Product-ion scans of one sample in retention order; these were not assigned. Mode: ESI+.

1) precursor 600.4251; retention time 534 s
<peaks>
[81.0340 182]
[101.0964 251]
[115.1110 721]
[117.0919 376]
[159.1362 174]
[173.1548 999]
[174.1577 111]
[175.1319 411]
[176.1367 115]
[185.1326 353]
[214.1572 276]
[231.2011 337]
[233.1763 490]
[272.1977 233]
[272.7013 154]
[289.2383 317]
[291.2155 187]
[298.7321 96]
[301.7396 114]
[307.2495 244]
[313.2036 149]
[347.2784 442]
[348.2821 147]
[369.2615 194]
[371.2341 142]
[373.2306 102]
[385.3445 98]
[405.3288 102]
[427.3033 158]
[428.3133 110]
[429.2767 306]
[545.3749 116]
[559.3851 122]
[596.9238 148]
</peaks>

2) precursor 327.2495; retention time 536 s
<peaks>
[98.9869 146]
[109.1048 395]
[121.9512 71]
[127.1177 999]
[140.0708 375]
[174.9823 328]
[208.1006 107]
[215.8819 269]
[243.8820 466]
[260.9062 371]
[261.8852 138]
[309.1897 312]
[311.1986 419]
</peaks>

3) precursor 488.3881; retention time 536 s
<peaks>
[98.9837 127]
[267.2670 275]
[271.9148 115]
[293.1822 145]
[300.2265 137]
[321.1447 94]
[327.2524 999]
[327.2976 50]
[328.2533 726]
[329.2580 100]
[333.1870 157]
[382.8024 177]
[443.1958 40]
[447.0560 137]
[467.1597 131]
[485.3436 96]
[485.3964 105]
[485.4780 109]
[486.3879 102]
[486.4466 96]
</peaks>

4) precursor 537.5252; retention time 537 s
<peaks>
[87.0435 41]
[147.0228 41]
[175.0147 89]
[195.1072 49]
[212.2398 40]
[226.1095 56]
[228.1099 52]
[240.2305 49]
[253.0379 35]
[254.0455 70]
[262.2505 57]
[280.2285 42]
[280.2717 67]
[282.2774 999]
[283.2841 158]
[284.2645 35]
[298.2747 180]
[299.2996 216]
[312.3102 50]
[318.8036 37]
[332.8326 44]
[363.7899 85]
[365.1666 71]
[373.3266 37]
[383.7846 55]
[399.9434 35]
[408.7880 71]
[420.7312 43]
[421.2250 42]
[426.8071 38]
[453.7855 46]
[457.7223 61]
[471.7913 170]
[488.8144 39]
[492.3731 37]
[519.5284 84]
</peaks>

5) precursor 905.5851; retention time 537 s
<peaks>
[101.0628 58]
[228.1159 65]
[229.1484 74]
[255.1203 71]
[333.1543 114]
[359.1928 63]
[372.1569 58]
[403.3545 61]
[432.3372 57]
[455.3384 54]
[464.9416 101]
[487.3534 52]
[511.2693 81]
[519.2457 51]
[520.3116 55]
[532.4272 77]
[632.4489 88]
[661.4396 52]
[679.4799 50]
[684.5579 74]
[736.5251 85]
[737.5092 86]
[741.6875 53]
[750.9120 59]
[793.8764 81]
[843.5629 83]
[845.5687 103]
[845.6083 100]
[846.6093 182]
[847.5953 66]
[856.2316 80]
[868.9106 81]
[874.5327 57]
[903.0609 69]
[903.5947 138]
[905.5919 999]
</peaks>

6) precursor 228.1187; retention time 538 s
<peaks>
[160.9441 999]
[200.9796 632]
[201.9694 999]
[211.1300 898]
</peaks>

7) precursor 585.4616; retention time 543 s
<peaks>
[133.0819 29]
[137.1396 18]
[228.1156 29]
[238.1445 24]
[256.8117 25]
[258.8058 27]
[282.2809 45]
[299.2491 22]
[300.2495 6]
[311.2712 33]
[314.1675 8]
[319.0769 15]
[357.2333 25]
[359.1738 35]
[407.3044 15]
[420.2883 5]
[438.2334 25]
[443.8738 27]
[462.3237 6]
[466.3756 18]
[470.3354 11]
[485.3046 15]
[538.5478 17]
[539.5638 18]
[543.3804 25]
[564.5304 14]
[564.5728 21]
[565.4322 23]
[567.5090 21]
[582.4771 22]
[582.5156 31]
[582.5641 11]
[583.4530 112]
[583.8797 33]
[585.4700 999]
</peaks>

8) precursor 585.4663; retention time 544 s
<peaks>
[125.0788 104]
[169.1980 104]
[202.9592 121]
[226.8022 89]
[227.2055 131]
[271.2691 57]
[287.7052 176]
[288.0817 58]
[289.9405 39]
[299.2442 43]
[315.1870 73]
[328.3413 79]
[329.3005 133]
[332.0140 65]
[379.2371 77]
[417.0803 106]
[445.3375 112]
[451.2323 108]
[461.2732 129]
[469.3299 136]
[501.0527 100]
[527.4020 102]
[528.5072 91]
[537.5351 190]
[538.5060 70]
[540.4465 110]
[565.5627 58]
[567.5099 68]
[569.4857 72]
[581.0222 76]
[582.4824 152]
[583.2700 49]
[583.3979 34]
[583.4617 112]
[585.4687 999]
</peaks>

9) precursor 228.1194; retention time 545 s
<peaks>
[168.1027 999]
[189.1332 773]
</peaks>

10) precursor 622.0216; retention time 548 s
<peaks>
[99.0789 385]
[115.1118 307]
[117.0910 999]
[171.1310 573]
[173.0771 277]
[173.1561 931]
[175.1411 415]
[199.1657 202]
[221.9373 246]
[226.9780 277]
[227.2039 189]
[228.1149 199]
[233.1764 854]
[241.9408 209]
[248.1717 196]
[261.0847 277]
[263.2719 310]
[269.2291 229]
[348.2733 246]
[361.0844 202]
[377.0933 327]
[391.9839 236]
[393.9690 223]
[413.9890 307]
[415.9620 182]
[455.9803 219]
[475.9944 472]
[477.9861 233]
[484.1909 250]
[540.0016 243]
[541.7313 331]
[585.4220 196]
[618.4422 273]
[618.5483 199]
[619.4799 314]
[620.5056 537]
</peaks>

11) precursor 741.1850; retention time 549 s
<peaks>
[101.0976 340]
[149.0438 389]
[177.1083 222]
[210.1481 284]
[228.1212 343]
[234.1769 225]
[239.0957 239]
[240.0910 215]
[248.9888 239]
[281.0510 850]
[285.2814 437]
[296.1202 219]
[299.0637 999]
[301.0632 243]
[328.7282 257]
[341.0217 222]
[341.2455 330]
[408.2887 215]
[416.9920 229]
[430.0894 236]
[432.0906 270]
[443.3326 215]
[487.3620 225]
[503.1124 402]
[504.1087 264]
[505.1074 392]
[511.3369 340]
[538.3784 260]
[549.3618 319]
[561.0552 243]
[578.5385 246]
[613.7767 291]
[656.0339 267]
[736.8101 302]
[738.7578 340]
[739.4789 434]
</peaks>

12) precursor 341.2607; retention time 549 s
<peaks>
[190.9043 380]
[228.1150 66]
[238.2289 310]
[240.2274 263]
[258.9585 342]
[265.3141 272]
[296.2716 188]
[307.0457 89]
[322.3363 464]
[338.9971 122]
[339.3461 999]
[339.4145 235]
</peaks>

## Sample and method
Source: Homo sapiens
Instrument: maXis
Preparation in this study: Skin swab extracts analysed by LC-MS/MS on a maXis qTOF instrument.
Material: skin swab extract
Study: skin swabs
